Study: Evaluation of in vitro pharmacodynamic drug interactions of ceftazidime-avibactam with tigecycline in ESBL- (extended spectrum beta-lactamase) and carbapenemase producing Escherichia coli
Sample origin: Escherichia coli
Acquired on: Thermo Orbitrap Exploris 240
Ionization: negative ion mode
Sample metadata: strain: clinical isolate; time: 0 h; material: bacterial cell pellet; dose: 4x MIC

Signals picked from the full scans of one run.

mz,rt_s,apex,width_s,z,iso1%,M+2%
191.0199,690,3.7e5,7,1,6,-
173.0447,690,2.2e5,11,-,-,-
228.0491,690,2.0e5,11,1,12,-
78.9591,690,1.5e5,6,-,-,-
227.9607,690,1.5e5,8,-,-,-
165.9603,690,1.4e5,8,-,-,-
100.9337,690,1.4e5,6,-,-,-
152.0598,690,1.3e5,5,-,-,-
134.8649,690,1.2e5,29,-,-,-
184.9710,690,1.1e5,8,-,-,-
306.0404,690,1.1e5,8,-,-,-
61.0182,691,2.1e6,4,-,-,-
147.0494,691,2.0e6,5,1,2,2
315.0813,691,1.0e6,5,1,10,-
320.0980,691,8.8e5,5,1,5,-
134.8949,691,8.3e5,3,-,-,-
337.0633,691,3.6e5,5,1,11,-
201.9815,691,2.2e5,8,-,-,-
353.0374,691,1.7e5,6,-,-,-
336.0721,691,1.6e5,5,-,-,-
246.9713,691,1.4e5,7,1,19,-
325.1148,691,1.4e5,5,-,-,-
205.9949,691,1.3e5,6,-,-,-
358.0541,691,1.3e5,5,-,-,-
364.0622,691,1.1e5,6,-,-,-
150.0594,691,6.0e5,3,-,-,-
342.0801,691,2.8e5,6,-,-,-
163.0402,691,2.5e5,7,1,15,-
331.0552,691,1.9e5,5,-,-,-
359.0454,691,1.4e5,6,-,-,-
375.0193,691,8.8e4,4,-,-,-
100.9337,692,1.2e5,3,-,-,-
98.0248,693,2.9e5,13,1,5,-
102.0383,693,1.3e5,9,-,-,-
218.9424,693,1.0e5,8,-,-,-
133.9919,693,8.7e4,16,-,-,-
61.0181,693,2.1e6,6,-,-,-
305.0789,693,4.2e5,5,-,-,-
163.0402,693,3.2e5,4,-,-,-
310.0957,693,1.6e5,5,-,-,-
106.0412,693,1.2e5,4,-,-,-
304.9792,693,9.7e4,19,-,-,-
91.0554,693,8.7e4,7,-,-,-
236.0404,693,8.3e4,6,-,-,-
165.0195,694,3.7e5,28,-,-,-
181.0508,694,1.1e5,6,-,-,-
327.0609,694,1.0e5,6,-,-,-
236.9530,694,4.6e5,27,-,-,-
83.0252,694,4.0e5,39,-,-,-
117.0195,694,2.4e5,18,-,-,-
134.8948,695,1.7e6,7,-,-,-
132.0304,695,5.4e5,5,1,4,-
155.0019,695,4.9e5,13,-,-,-
146.9661,695,2.3e5,3,-,-,-
156.9910,696,4.5e5,3,-,-,-
135.0405,696,2.8e5,8,-,-,-
235.9691,696,1.1e5,6,-,-,-
192.9115,696,9.8e4,19,-,-,-
88.0405,696,8.6e4,44,-,-,-
295.0767,696,5.7e5,6,-,-,-
136.8918,696,5.0e5,18,-,-,-
91.0505,696,2.5e5,9,-,-,-
194.9060,697,1.8e6,20,-,-,-
218.0469,697,1.2e5,9,-,-,-
221.0214,698,5.8e5,9,-,-,-
61.0182,698,2.0e6,5,-,-,-
251.9847,699,1.3e5,14,-,-,-
240.0288,699,1.3e5,11,-,-,-
61.0181,700,2.1e6,8,-,-,-
188.0566,703,1.9e5,11,1,8,-
235.9537,703,9.7e4,16,-,-,-
231.0988,704,7.0e5,6,1,9,-
156.9910,704,5.1e5,9,-,-,-
345.0109,704,9.9e4,6,1,12,-
174.0410,705,9.4e5,2,1,7,-
279.0600,705,8.7e4,4,-,-,-
117.0195,706,1.5e6,2,-,-,-
116.9287,706,5.4e5,12,-,-,-
172.9581,706,1.9e5,13,-,-,-
313.9312,706,8.2e4,11,-,-,-
73.0296,708,1.5e6,3,-,-,-
119.9471,708,9.0e4,16,-,-,-
117.0357,709,1.4e5,4,-,-,-
276.0523,711,9.3e4,6,-,-,-
99.0089,713,7.7e5,8,-,-,-
117.0365,713,2.9e5,4,-,-,-
145.0508,715,1.1e5,9,-,-,-
221.0045,716,1.6e5,16,-,-,-
236.9784,716,9.4e4,16,-,-,-
316.9659,718,1.5e5,8,-,-,-
214.9876,718,8.2e4,6,-,-,-
201.9971,719,1.6e6,12,1,4,1
257.0280,719,1.7e6,5,1,8,2
199.0226,719,3.0e5,8,-,-,-
279.0099,719,3.0e5,7,1,7,9
300.9919,719,2.8e5,7,1,9,-
397.0371,719,1.6e5,4,1,19,-
456.9746,719,9.2e4,6,-,-,-
99.0089,720,1.7e6,6,1,4,-
273.0020,720,2.5e5,5,-,-,-
294.9839,720,1.2e5,7,-,-,-
216.9447,721,1.1e6,7,1,5,-
171.0066,721,3.7e5,6,-,-,-
106.0412,721,1.6e5,2,-,-,-
217.9449,721,1.4e5,5,-,-,-
155.0019,723,5.2e5,29,-,-,-
401.0162,723,1.0e5,9,-,-,-
229.0120,723,4.7e5,6,1,6,-
101.0245,724,2.6e5,3,-,-,-
179.0383,724,1.6e5,38,-,-,-
347.0403,725,5.4e5,7,1,12,-
194.9060,726,1.5e6,4,-,-,-
145.0144,726,9.4e5,4,1,5,-
208.9348,726,2.2e5,22,-,-,-
210.9318,726,8.8e4,22,-,-,-
628.0560,726,7.7e5,6,1,17,4
116.9287,726,5.7e5,15,-,-,-
302.5337,726,5.6e5,5,1,5,-
644.0299,726,1.6e5,8,1,18,-
67.3423,726,1.4e5,3,-,-,-
636.0429,726,8.0e4,4,2,48,-
235.9538,727,1.0e5,24,-,-,-
303.0356,727,9.1e4,8,2,30,-
158.9393,728,2.8e5,24,-,-,-
286.9121,728,8.8e4,22,-,-,-
250.9817,728,1.4e5,25,-,-,-
89.0245,729,3.3e5,29,-,-,-
172.9581,729,2.4e5,10,-,-,-
61.0182,731,1.9e6,3,-,-,-
146.9661,731,1.7e6,16,-,-,-
306.0499,732,5.3e5,8,1,11,-
89.0245,732,3.1e5,9,-,-,-
243.0987,732,3.0e5,6,1,9,-
131.0351,732,1.5e5,20,1,6,-
119.9471,733,1.0e5,17,-,-,-
116.9726,733,8.4e4,20,-,-,-
134.8948,734,5.6e5,4,-,-,-
172.9581,734,2.6e5,12,-,-,-
313.0445,734,9.9e4,6,-,-,-
61.0181,736,1.9e6,5,-,-,-
247.0938,736,1.6e5,6,1,11,-
106.0412,737,1.9e5,3,-,-,-
60.0174,737,8.2e4,3,-,-,-
155.0019,738,5.4e5,20,-,-,-
156.9910,738,5.0e5,31,-,-,-
147.0301,738,1.8e6,3,-,-,-
196.9945,738,1.1e5,21,-,-,-
132.8680,739,2.2e5,34,-,-,-
61.0182,741,2.0e6,3,-,-,-
383.0529,741,9.7e5,9,1,4,-
83.0252,741,3.9e5,14,-,-,-
393.5422,741,3.5e5,8,2,30,-
766.1075,741,1.7e5,11,1,27,9
134.8649,741,1.2e5,30,-,-,-
562.0482,741,8.2e4,6,1,23,-
61.0182,742,2.0e6,5,-,-,-
73.0296,742,4.8e5,5,-,-,-
606.0745,742,3.9e5,6,1,19,6
383.5486,742,1.3e5,9,1,13,-
401.5291,742,9.1e4,9,-,-,-
96.9697,743,7.3e5,2,-,-,-
273.1207,743,1.2e5,5,-,-,-
278.0007,743,1.1e5,24,-,-,-
313.9312,743,1.1e5,24,-,-,-
232.0077,743,9.0e4,7,-,-,-
134.8948,744,8.8e5,11,-,-,-
129.0195,744,3.5e5,7,1,5,-
78.9591,744,2.1e5,2,-,-,-
106.0412,744,1.4e5,4,-,-,-
233.0781,745,1.3e6,3,1,8,-
246.9553,745,1.4e5,3,-,-,-
272.8834,745,7.2e5,3,-,-,-
195.9061,745,4.7e5,3,1,9,-
192.9116,745,1.9e5,4,-,-,-
273.8833,745,1.7e5,2,-,-,-
350.8612,745,8.9e4,2,-,-,-
176.9361,746,1.0e6,2,-,-,-
274.8724,746,4.0e5,3,-,-,-
182.9971,747,2.6e5,10,1,6,-
245.1145,748,1.9e5,6,1,18,-
198.9835,748,9.2e4,17,-,-,-
630.8179,748,8.9e4,10,-,-,-
428.8567,748,1.6e5,9,-,-,-
98.9739,748,1.2e5,8,-,-,-
178.8845,749,1.3e6,11,-,-,-
412.8829,749,4.6e5,9,-,-,-
330.8796,749,1.7e5,11,-,-,-
512.8231,749,1.3e5,6,-,-,-
292.9236,749,1.0e6,7,-,-,-
174.9471,749,7.6e5,19,-,-,-
314.9056,749,6.3e5,11,-,-,-
278.9498,749,2.5e5,6,-,-,-
198.9181,749,2.1e5,11,-,-,-
334.8799,749,2.1e5,9,-,-,-
158.9256,749,2.0e5,7,-,-,-
232.9025,749,1.7e5,12,-,-,-
434.8647,749,1.5e5,14,-,-,-
229.0120,749,1.4e5,11,-,-,-
96.9830,749,1.1e5,9,-,-,-
414.8466,749,1.0e5,6,-,-,-
510.8593,749,1.0e5,8,-,-,-
286.9691,749,8.1e4,7,-,-,-
216.9286,750,5.4e5,12,-,-,-
390.9010,750,1.5e5,6,-,-,-
532.8413,750,1.4e5,11,-,-,-
133.9919,750,1.2e5,25,-,-,-
231.0988,750,1.2e5,4,-,-,-
197.8951,751,1.4e6,12,1,12,-
207.9923,751,1.1e5,7,-,-,-
194.9006,751,5.9e5,12,-,-,-
254.9134,751,3.5e5,15,-,-,-
178.9729,751,3.2e5,16,-,-,-
296.8203,751,1.9e5,9,-,-,-
179.8847,751,1.4e5,11,-,-,-
236.9028,751,1.4e5,15,-,-,-
73.0296,752,4.7e5,2,-,-,-
184.9858,752,1.8e5,17,-,-,-
450.8385,752,8.6e4,14,-,-,-
184.9586,752,8.3e4,6,-,-,-
257.9749,754,1.5e5,4,-,-,-
61.0182,754,2.0e6,4,-,-,-
152.9865,754,3.9e5,16,-,-,-
336.8877,755,1.4e5,16,-,-,-
314.8803,756,1.1e5,15,1,14,-
73.0295,756,4.6e5,6,-,-,-
87.0088,757,8.1e4,45,-,-,-
352.8501,758,1.1e5,9,1,29,16
275.8722,758,1.0e5,10,-,-,-
62.7836,758,9.1e4,3,-,-,-
191.0199,758,1.2e6,18,-,-,-
116.9287,758,2.3e5,9,-,-,-
106.0412,758,1.9e5,6,-,-,-
268.9161,758,1.3e5,11,-,-,-
234.9138,758,8.5e4,11,-,-,-
62.7837,759,2.9e5,3,-,-,-
272.8833,759,4.6e5,70,-,-,-
273.8832,759,9.0e4,46,-,-,-
274.8723,760,6.4e5,10,-,-,-
134.8948,760,5.6e5,2,-,-,-
133.0144,760,3.5e5,11,-,-,-
91.0302,760,8.7e4,93,-,-,-
73.0296,761,4.8e5,4,-,-,-
523.9993,761,1.9e5,8,1,12,-
545.9810,761,1.8e5,9,1,14,-
134.0474,761,1.3e5,85,-,-,-
62.7837,762,6.7e5,4,-,-,-
134.8948,762,5.7e5,8,-,-,-
448.0046,762,3.5e5,8,1,11,-
587.0297,762,3.2e5,6,1,18,-
685.0062,762,1.5e5,6,1,19,-
463.9783,762,1.1e5,8,-,-,-
192.0232,762,9.1e4,14,-,-,-
73.0295,763,5.2e5,24,-,-,-
603.0035,763,1.0e5,6,1,16,-
168.9814,763,1.0e5,8,-,-,-
356.1040,764,1.2e5,21,1,19,-
205.0355,764,1.8e5,19,-,-,-
106.0412,764,1.7e5,4,-,-,-
259.0225,764,1.3e5,7,-,-,-
618.0853,765,6.1e5,6,1,18,5
217.0831,765,1.6e5,4,1,10,-
377.0344,765,1.2e5,7,2,40,-
421.9705,765,1.0e5,6,1,18,-
165.0195,766,3.0e5,24,-,-,-
459.6840,766,1.1e5,6,2,46,-
133.0144,766,6.0e5,13,-,-,-
83.0251,766,4.4e5,26,-,-,-
420.0221,766,3.3e5,7,1,12,-
61.0181,767,2.0e6,6,-,-,-
442.0038,767,1.1e5,7,-,-,-
345.0081,767,1.0e5,10,-,-,-
233.0781,768,5.4e5,6,1,8,-
89.0245,768,3.5e5,31,-,-,-
404.0483,768,1.1e5,7,1,16,-
246.0275,769,2.4e5,12,-,-,-
269.0128,769,2.1e5,16,-,-,-
124.0197,769,1.9e5,12,-,-,-
115.0038,769,1.8e5,3,-,-,-
246.0337,769,9.3e4,12,-,-,-
366.9902,770,9.3e4,15,-,-,-
248.0302,770,8.2e4,11,-,-,-
359.0155,771,1.0e5,7,-,-,-
61.0181,771,2.0e6,2,-,-,-
219.0624,772,9.7e4,7,-,-,-
194.9060,773,1.6e6,2,-,-,-
71.0139,773,2.3e5,4,-,-,-
138.9708,773,8.6e4,10,-,-,-
61.0181,774,2.0e6,7,-,-,-
61.0182,774,1.9e6,2,-,-,-
115.0038,776,1.7e6,4,-,-,-
194.9059,776,1.5e6,6,-,-,-
678.0948,776,7.7e5,8,1,22,6
700.0769,776,1.0e5,7,1,26,-
71.0139,776,5.6e5,3,1,3,-
349.5355,776,1.7e5,8,-,-,-
259.0225,776,1.2e5,7,-,-,-
133.0144,777,3.9e5,11,-,-,-
116.9287,778,2.9e5,19,-,-,-
96.9697,779,1.1e6,5,-,-,-
61.0182,780,2.0e6,3,-,-,-
289.0331,780,3.5e5,7,1,7,-
116.9286,782,2.9e5,4,-,-,-
194.9060,784,1.3e6,4,-,-,-
89.0245,784,3.4e5,20,-,-,-
374.0633,785,2.8e5,7,2,24,-
147.0300,785,1.8e5,10,-,-,-
85.0296,785,9.9e4,13,-,-,-
61.0181,786,2.0e6,11,-,-,-
362.0513,786,1.6e6,6,1,10,2
194.9060,786,1.4e6,3,-,-,-
173.0093,786,4.6e5,7,1,7,-
116.9287,786,3.1e5,7,-,-,-
129.0195,786,2.1e5,8,1,6,-
189.0519,786,8.7e4,6,-,-,-
384.0332,786,8.6e4,6,1,16,-
639.1088,786,1.4e6,6,1,26,5
106.0412,786,1.7e5,4,-,-,-
601.1621,786,1.4e5,4,1,32,-
179.0383,787,1.7e5,39,-,-,-
286.9121,787,1.6e5,32,-,-,-
232.9248,787,1.1e5,32,-,-,-
203.0675,787,1.0e5,6,-,-,-
73.0295,788,4.5e5,6,-,-,-
313.9311,788,2.3e5,36,-,-,-
278.0006,788,1.7e5,39,-,-,-
242.1512,788,8.5e4,10,1,13,-
423.0305,791,1.3e5,18,-,-,-
156.9910,791,4.1e5,48,-,-,-
78.9591,791,1.2e5,10,-,-,-
134.8950,792,4.2e5,3,-,-,-
424.9775,793,1.4e5,7,1,12,-
402.9955,794,1.3e6,8,1,9,3
146.9661,800,8.2e5,19,-,-,-
96.9602,803,2.2e5,3,-,-,-
73.0296,803,4.5e5,9,-,-,-
531.2421,804,1.1e5,7,1,24,-
194.9060,805,1.7e6,9,-,-,-
133.0144,805,1.2e6,7,-,-,-
96.9602,806,1.0e6,3,-,-,-
106.0412,807,1.5e5,4,-,-,-
259.0225,808,3.0e5,6,1,7,-
241.0580,808,1.8e5,4,1,13,-
96.9602,809,1.9e6,4,-,-,-
134.8948,809,1.1e6,12,-,-,-
236.9530,809,5.7e5,14,1,3,4
116.9287,809,5.6e5,26,-,-,-
195.9060,809,5.6e5,7,1,8,3
191.0199,809,4.9e5,5,1,7,-
136.8918,809,3.3e5,12,-,-,-
149.0093,809,2.7e5,7,1,5,-
236.9881,809,1.8e5,4,-,-,-
192.9115,809,1.6e5,7,-,-,-
205.0355,809,1.3e5,6,-,-,-
216.9096,809,1.2e5,6,-,-,-
135.8949,809,1.2e5,13,-,-,-
133.9919,809,1.1e5,12,-,-,-
138.9708,809,8.1e4,3,-,-,-
61.0181,809,2.0e6,25,-,-,-
165.0195,809,3.5e5,35,1,10,-
356.1720,809,8.7e4,13,1,19,-
73.0295,811,4.4e5,2,-,-,-
61.0182,812,1.8e6,4,-,-,-
822.6262,812,8.6e4,9,3,107,-
208.9348,813,4.1e5,58,-,-,-
235.9537,813,2.1e5,25,-,-,-
106.0412,813,1.6e5,4,-,-,-
386.0167,814,2.3e5,9,1,11,-
179.0383,815,1.6e5,21,-,-,-
313.9312,816,2.2e5,21,-,-,-
258.0385,818,3.2e5,9,-,-,-
146.9661,818,6.1e5,16,-,-,-
61.0181,819,1.9e6,4,-,-,-
134.8950,819,4.0e5,6,-,-,-
106.0412,820,2.4e5,5,-,-,-
61.0182,822,1.8e6,3,-,-,-
184.9858,823,5.8e5,8,1,4,-
61.0181,824,1.9e6,3,-,-,-
73.0295,826,4.7e5,9,-,-,-
133.0144,826,1.8e6,4,-,-,-
250.9817,828,2.1e5,24,-,-,-
286.9121,828,1.6e5,21,-,-,-
232.9248,828,1.2e5,21,-,-,-
210.9318,828,1.6e5,25,-,-,-
808.6225,829,1.8e5,10,3,115,-
61.0182,830,1.9e6,3,-,-,-
194.9060,831,1.5e6,6,-,-,-
318.1309,833,2.0e6,6,1,12,1
155.0019,833,6.5e5,74,-,-,-
429.0882,833,5.2e5,19,1,11,10
340.1130,833,1.5e5,6,1,10,-
73.0295,834,4.4e5,2,-,-,-
165.0195,834,3.3e5,38,-,-,-
83.0251,836,5.9e5,18,-,-,-
106.0412,836,4.0e5,2,-,-,-
274.1410,836,2.4e5,6,-,-,-
527.9705,836,1.9e5,14,-,-,-
433.1320,836,1.6e5,12,-,-,-
235.9917,836,1.1e5,9,-,-,-
91.0302,836,1.1e5,78,-,-,-
263.4754,836,4.0e5,9,-,-,-
